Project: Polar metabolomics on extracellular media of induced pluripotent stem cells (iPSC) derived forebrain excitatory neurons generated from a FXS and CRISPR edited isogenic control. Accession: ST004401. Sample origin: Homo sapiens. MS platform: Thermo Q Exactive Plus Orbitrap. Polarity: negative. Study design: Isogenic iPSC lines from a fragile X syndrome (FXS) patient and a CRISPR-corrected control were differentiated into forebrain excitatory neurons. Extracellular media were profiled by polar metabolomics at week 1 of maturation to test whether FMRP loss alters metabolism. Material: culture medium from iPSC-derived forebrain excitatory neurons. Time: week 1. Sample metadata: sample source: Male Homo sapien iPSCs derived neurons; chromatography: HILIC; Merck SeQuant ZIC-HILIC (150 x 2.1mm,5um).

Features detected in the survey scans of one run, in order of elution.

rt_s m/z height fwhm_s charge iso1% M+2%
119 129.045 5.3e4 6 - - -
119 268.068 5.0e4 4 - - -
119 192.041 4.2e4 10 - - -
119 191.118 4.0e4 6 - - -
119 269.212 9.7e4 10 1 12 -
119 252.073 7.4e4 6 - - -
120 213.186 1.0e5 9 - - -
120 297.244 7.1e4 10 1 17 -
120 255.088 6.4e4 9 - - -
120 267.197 3.6e4 3 - - -
120 239.129 3.3e4 4 - - -
120 569.057 1.1e5 4 - - -
120 225.186 5.8e4 7 - - -
123 241.072 2.6e5 7 2 26 -
123 269.140 2.4e5 8 1 10 -
123 234.063 1.8e5 10 - - -
124 185.154 1.7e5 7 - - -
124 97.162 1.4e5 13 - - -
125 367.065 1.6e5 10 - - -
126 78.956 2.4e5 11 - - -
126 78.955 2.2e5 7 - - -
126 117.284 2.0e5 10 - - -
127 104.141 2.5e5 8 - - -
127 253.145 1.2e5 10 - - -
127 490.111 1.9e5 12 - - -
127 263.033 1.1e5 10 - - -
129 359.190 1.2e5 4 - - -
129 108.044 8.2e4 7 - - -
129 472.140 1.8e5 10 - - -
129 242.104 1.3e5 5 - - -
130 241.084 1.7e5 8 - - -
131 165.040 2.2e5 14 - - -
131 454.115 1.7e5 8 - - -
131 220.101 6.5e4 5 - - -
131 253.121 5.8e4 7 - - -
133 84.027 1.1e5 4 - - -
134 228.205 5.2e4 6 - - -
136 99.044 5.3e4 6 - - -
136 90.970 4.6e4 6 - - -
136 288.255 3.1e4 6 - - -
136 375.181 3.5e4 9 - - -
136 329.234 3.5e4 9 - - -
137 456.130 9.7e4 10 - - -
137 569.057 9.7e4 11 - - -
137 79.956 7.5e4 14 - - -
137 165.091 6.9e4 27 - - -
137 166.017 6.9e4 13 - - -
137 152.001 6.7e4 16 - - -
137 157.086 6.5e4 27 - - -
137 351.033 5.9e4 10 - - -
137 343.132 5.2e4 7 - - -
137 94.037 5.0e4 10 - - -
137 141.091 4.4e4 14 - - -
137 277.018 3.8e4 6 - - -
137 271.228 3.5e4 4 - - -
137 191.118 3.4e4 6 - - -
137 120.065 3.0e4 6 - - -
138 205.092 1.9e5 63 - - -
138 134.894 9.6e4 76 - - -
138 211.097 6.2e4 14 - - -
138 186.041 5.2e4 6 - - -
138 188.082 5.1e4 6 - - -
138 131.060 5.1e4 7 - - -
138 130.929 4.8e4 6 - - -
138 301.144 3.5e4 6 - - -
138 253.217 3.5e4 3 - - -
139 530.103 4.1e4 7 - - -
140 242.176 2.0e5 6 - - -
140 440.098 1.6e5 7 1 17 -
140 221.104 1.3e5 10 - - -
140 214.109 5.5e4 7 - - -
140 269.212 5.4e4 27 - - -
140 176.093 4.8e4 7 - - -
140 229.108 4.1e4 11 - - -
140 269.103 4.0e4 11 - - -
140 255.088 3.7e4 15 - - -
140 123.038 3.4e4 7 - - -
140 271.119 3.2e4 10 - - -
140 243.124 3.0e4 13 - - -
141 200.129 2.8e5 9 - - -
141 117.020 2.3e5 7 - - -
141 176.082 1.6e5 13 - - -
141 112.039 1.2e5 210 - - -
141 106.980 9.6e4 20 - - -
141 123.030 8.5e4 13 - - -
141 123.066 8.4e4 13 - - -
141 122.054 7.4e4 22 - - -
141 240.100 7.3e4 7 - - -
141 187.073 7.2e4 14 - - -
141 119.035 7.1e4 7 - - -
141 215.068 7.1e4 13 - - -
141 195.067 7.0e4 10 - - -
141 217.084 6.9e4 7 - - -
141 207.088 6.5e4 9 - - -
141 141.030 6.5e4 22 - - -
141 106.036 6.4e4 10 - - -
141 96.044 6.0e4 14 - - -
141 197.058 5.9e4 7 - - -
141 126.030 5.6e4 11 - - -
141 199.081 5.3e4 13 - - -
141 233.068 5.1e4 4 - - -
141 186.067 5.1e4 13 - - -
141 216.052 5.1e4 6 - - -
141 260.115 4.6e4 4 - - -
141 93.019 4.4e4 11 - - -
141 153.066 4.2e4 10 - - -
141 231.052 3.8e4 6 - - -
141 92.013 3.8e4 10 - - -
141 106.035 3.8e4 7 - - -
141 274.095 3.1e4 10 - - -
143 102.055 7.3e4 49 - - -
143 155.045 5.7e4 13 - - -
143 107.049 5.0e4 11 - - -
143 72.008 4.9e4 22 - - -
143 139.061 4.8e4 13 - - -
143 341.281 4.3e4 9 - - -
144 78.958 9.7e4 7 - - -
144 301.121 6.8e4 10 - - -
144 127.075 5.0e4 6 - - -
144 241.072 4.2e4 16 - - -
144 397.831 4.1e4 9 - - -
144 498.013 2.5e5 7 1 25 7
144 350.028 1.0e5 7 - - -
146 207.012 1.9e5 9 - - -
146 171.102 1.1e5 33 - - -
146 72.992 6.7e4 11 - - -
146 79.956 6.3e4 6 - - -
146 88.039 5.5e4 6 - - -
146 112.003 4.6e4 6 - - -
146 130.929 4.2e4 9 - - -
146 228.160 3.3e4 3 - - -
146 482.070 9.2e4 6 - - -
147 186.113 2.6e5 6 - - -
147 273.125 2.6e5 5 1 13 -
147 117.020 1.5e5 7 - - -
147 100.998 8.4e4 16 - - -
147 458.145 7.6e4 7 1 24 -
147 151.070 6.4e4 13 - - -
147 199.098 5.9e4 7 - - -
147 197.057 5.3e4 6 - - -
147 84.044 5.1e4 11 - - -
147 684.221 4.6e4 6 - - -
147 151.014 4.5e4 6 - - -
147 155.107 4.0e4 6 - - -
147 85.039 4.0e4 13 - - -
147 360.239 3.8e4 6 - - -
147 195.067 3.5e4 6 - - -
147 112.984 3.3e4 7 - - -
147 110.071 3.0e4 6 - - -
147 264.147 5.0e4 7 - - -
147 466.114 3.6e4 7 - - -
149 218.082 1.3e5 6 - - -
149 154.086 9.6e4 17 - - -
149 84.019 8.4e4 11 - - -
149 146.046 6.5e4 14 - - -
149 137.054 6.0e4 19 - - -
149 206.082 5.7e4 7 - - -
149 152.082 5.3e4 6 - - -
149 180.041 5.1e4 6 - - -
149 168.077 4.5e4 6 - - -
149 199.006 3.6e4 6 - - -
149 261.135 3.1e4 7 - - -
150 242.566 1.6e5 6 2 18 -
150 155.070 4.7e4 14 - - -
150 229.156 3.6e4 6 - - -
150 281.108 8.0e4 7 - - -
151 265.148 1.3e5 4 - - -
151 90.970 6.0e4 17 - - -
151 297.244 4.8e4 20 - - -
151 163.070 4.0e4 6 - - -
153 226.891 1.7e5 13 - - -
153 136.048 1.4e5 20 - - -
153 100.984 5.8e4 10 - - -
154 166.887 1.8e5 13 - - -
154 168.041 7.3e4 17 - - -
154 72.992 6.3e4 20 - - -
154 168.049 5.4e4 20 - - -
154 196.010 5.2e4 7 - - -
154 118.944 4.9e4 6 - - -
154 150.041 4.5e4 7 - - -
155 613.058 5.1e4 7 1 19 -
155 561.989 4.0e4 9 - - -
156 118.899 1.2e5 10 - - -
156 153.041 4.2e4 6 - - -
156 170.072 4.1e4 7 - - -
156 127.014 4.1e4 9 - - -
156 99.522 4.1e4 34 - - -
156 398.013 3.9e4 6 - - -
156 398.171 3.0e4 4 - - -
156 559.992 3.0e4 11 - - -
157 112.050 8.1e4 43 - - -
157 109.003 7.5e4 17 - - -
157 106.036 6.1e4 10 - - -
157 124.059 5.5e4 40 - - -
157 176.093 5.0e4 19 - - -
157 190.081 4.4e4 13 - - -
157 129.045 4.1e4 6 - - -
157 88.039 3.5e4 6 - - -
159 579.129 8.4e4 10 - - -
159 201.041 4.4e4 6 - - -
